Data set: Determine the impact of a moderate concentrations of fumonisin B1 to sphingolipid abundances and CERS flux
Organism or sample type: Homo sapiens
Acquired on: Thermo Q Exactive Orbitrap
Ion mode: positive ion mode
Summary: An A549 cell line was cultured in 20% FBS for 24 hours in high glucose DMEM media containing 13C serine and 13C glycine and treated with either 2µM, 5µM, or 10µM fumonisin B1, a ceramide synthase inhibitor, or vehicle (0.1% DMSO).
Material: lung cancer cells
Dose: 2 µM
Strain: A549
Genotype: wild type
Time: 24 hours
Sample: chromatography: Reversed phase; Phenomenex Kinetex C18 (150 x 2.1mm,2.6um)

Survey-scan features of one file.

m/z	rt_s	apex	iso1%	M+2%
657.235	653	7.8e5	30	-
728.295	653	4.6e5	-	-
800.519	653	3.5e5	-	-
1599.063	653	2.4e5	138	-
788.588	653	2.3e5	-	-
921.546	653	2.3e5	-	-
480.486	653	2.2e5	-	-
760.301	653	2.2e5	-	-
780.465	653	2.0e5	-	-
798.486	653	1.7e5	-	-
789.470	653	1.1e6	100	-
1602.080	653	1.1e6	78	44
916.591	653	8.0e5	46	-
809.501	653	6.1e5	40	-
871.569	653	5.8e5	-	-
1469.053	653	5.7e5	69	-
723.592	653	5.2e5	34	-
721.585	653	4.3e5	51	-
756.290	653	2.6e5	-	-
978.061	653	2.5e5	126	-
708.534	653	2.4e5	-	-
805.323	653	1.9e5	-	-
1530.070	654	1.6e6	79	37
784.510	654	1.4e6	55	27
788.296	654	7.8e5	31	-
611.540	654	6.1e5	40	-
1552.053	654	4.0e5	65	55
478.368	654	3.7e5	-	-
583.508	654	3.3e5	-	-
467.109	654	3.0e5	-	-
1408.037	654	2.7e5	-	-
550.491	654	2.6e5	-	-
891.301	654	2.2e5	-	-
1264.831	654	2.0e5	-	-
531.514	654	1.9e5	-	-
1525.050	654	1.9e5	140	-
893.551	654	1.9e5	-	-
974.268	654	1.6e5	-	-
661.438	654	1.4e6	34	-
1527.059	654	1.0e6	95	68
960.532	654	4.5e5	133	-
756.701	654	3.1e5	-	-
803.494	654	3.0e5	-	-
605.375	654	2.8e5	-	-
1550.043	654	2.1e5	-	-
532.465	654	1.9e5	-	-
521.456	654	1.7e5	-	-
702.434	654	1.7e5	-	-
736.490	655	3.9e5	54	-
872.572	655	3.2e5	-	-
1511.055	655	3.2e5	-	-
774.504	655	2.3e5	-	-
771.514	655	1.8e6	40	-
749.532	655	1.6e6	47	-
758.286	655	1.5e6	32	-
1514.063	655	8.7e5	86	63
1453.048	655	4.1e5	87	-
1536.045	655	3.3e5	86	-
798.278	655	2.8e5	-	-
399.250	655	1.7e5	-	-
662.475	656	3.8e5	50	-
736.585	656	3.3e5	-	-
760.585	656	2.1e5	-	-
1628.095	656	1.2e6	91	49
711.541	656	9.2e5	47	-
1567.079	656	3.3e5	91	-
1512.057	656	2.7e5	122	-
977.559	656	2.7e5	-	-
924.269	657	6.9e5	84	63
676.527	657	5.2e5	35	-
1645.127	657	4.0e5	105	-
1625.075	657	3.8e5	139	-
858.279	657	3.1e5	-	-
690.506	657	2.0e5	-	-
694.634	657	1.8e5	-	-
852.553	657	1.2e6	50	-
814.604	657	9.6e5	48	-
752.579	657	4.1e5	-	-
1556.081	657	4.0e5	-	-
584.524	657	2.4e5	-	-
715.582	658	1.3e6	39	-
933.546	658	8.5e5	41	-
892.590	658	3.8e5	72	-
972.801	658	2.3e5	-	-
738.543	658	2.2e5	-	-
911.562	658	1.5e6	61	-
495.526	658	4.7e5	-	-
1591.080	658	4.4e5	95	-
1674.080	658	3.7e5	-	-
738.646	658	2.5e5	-	-
763.559	658	1.5e5	-	-
1767.148	659	1.2e6	104	64
674.583	659	8.0e5	-	-
692.593	659	7.8e5	-	-
1649.084	659	7.4e5	115	101
1580.156	659	6.0e5	78	-
1815.150	659	5.7e5	108	77
1772.102	659	3.7e5	116	-
667.562	659	3.3e5	-	-
827.556	659	3.3e5	-	-
1454.872	659	2.9e5	-	-
753.584	659	1.9e5	-	-
619.561	659	1.7e5	-	-
719.569	659	1.3e6	46	28
1750.121	659	6.6e5	111	60
735.570	659	4.7e5	-	-
594.485	659	4.1e5	-	-
531.547	659	4.0e5	-	-
746.250	659	3.7e5	-	-
931.528	659	3.6e5	-	-
664.457	659	2.7e5	-	-
1748.094	659	2.2e5	-	-
1692.131	660	6.6e5	116	59
2235.933	660	3.8e5	-	-
512.530	660	2.5e5	-	-
828.553	660	1.9e6	55	16
1796.104	660	1.8e6	105	64
341.305	660	1.2e6	-	-
717.525	660	7.9e5	-	-
869.553	660	6.2e5	-	-
2235.433	660	5.4e5	-	-
1791.650	660	5.2e5	112	-
1579.082	660	3.8e5	-	-
724.321	660	3.6e5	-	-
714.279	660	3.4e5	-	-
874.274	660	3.3e5	-	-
714.505	660	3.3e5	-	-
795.549	660	3.2e5	70	-
736.527	660	2.9e5	-	-
718.254	660	2.3e5	-	-
791.307	661	6.7e5	-	-
1675.098	661	6.6e5	134	108
489.415	661	4.2e5	-	-
862.625	661	3.7e5	-	-
1820.102	661	3.0e5	-	-
891.301	661	2.8e5	-	-
606.544	661	2.8e5	-	-
836.543	661	1.5e6	-	-
1726.110	661	1.4e6	85	47
624.593	661	6.2e5	39	-
607.566	661	4.5e5	-	-
756.290	661	3.2e5	-	-
727.575	661	2.5e5	-	-
561.560	661	2.0e5	-	-
1749.102	661	2.0e5	-	-
716.522	662	1.5e6	-	-
1617.095	662	9.1e5	96	52
838.551	662	7.9e5	-	-
1724.098	662	6.9e5	91	-
447.347	662	4.6e5	-	-
583.324	662	4.5e5	-	-
553.390	662	4.1e5	-	-
734.550	662	3.7e5	-	-
1800.123	662	3.4e5	-	-
861.535	662	3.4e5	-	-
923.789	662	3.0e5	-	-
334.186	662	2.9e5	-	-
342.308	662	2.7e5	-	-
1641.095	662	2.7e5	-	-
603.292	662	2.6e5	-	-
1481.893	662	2.0e5	-	-
792.578	662	1.1e6	47	-
925.520	662	6.7e5	65	-
654.259	662	6.7e5	-	-
662.512	662	5.9e5	-	-
1696.161	662	5.4e5	93	-
1723.098	662	3.6e5	-	-
517.447	662	3.4e5	-	-
619.560	662	2.9e5	-	-
692.334	663	7.6e5	-	-
1699.100	663	7.3e5	-	-
790.313	663	4.7e5	-	-
734.569	663	2.5e5	-	-
1700.101	664	1.3e6	90	-
708.554	664	1.1e6	56	-
776.520	664	5.9e5	33	-
1642.102	664	5.0e5	-	-
1580.087	664	4.4e5	78	93
772.302	664	3.2e5	-	-
1682.128	664	2.1e5	-	-
631.602	664	1.9e5	-	-
1606.099	664	9.9e5	84	29
547.472	664	4.3e5	-	-
858.280	664	3.4e5	-	-
1760.179	664	3.4e5	122	-
789.576	664	2.6e5	-	-
1620.112	664	2.5e5	-	-
1480.889	664	2.4e5	-	-
532.465	664	2.2e5	-	-
506.442	664	2.1e5	-	-
834.525	665	7.1e5	40	-
1603.089	665	5.0e5	93	99
1627.090	665	4.8e5	-	-
714.543	665	4.3e5	62	-
876.290	665	3.1e5	-	-
856.595	665	2.0e6	58	-
837.534	665	1.9e6	-	-
615.535	665	1.4e6	54	-
1630.100	665	1.1e6	78	43
492.426	665	6.0e5	-	-
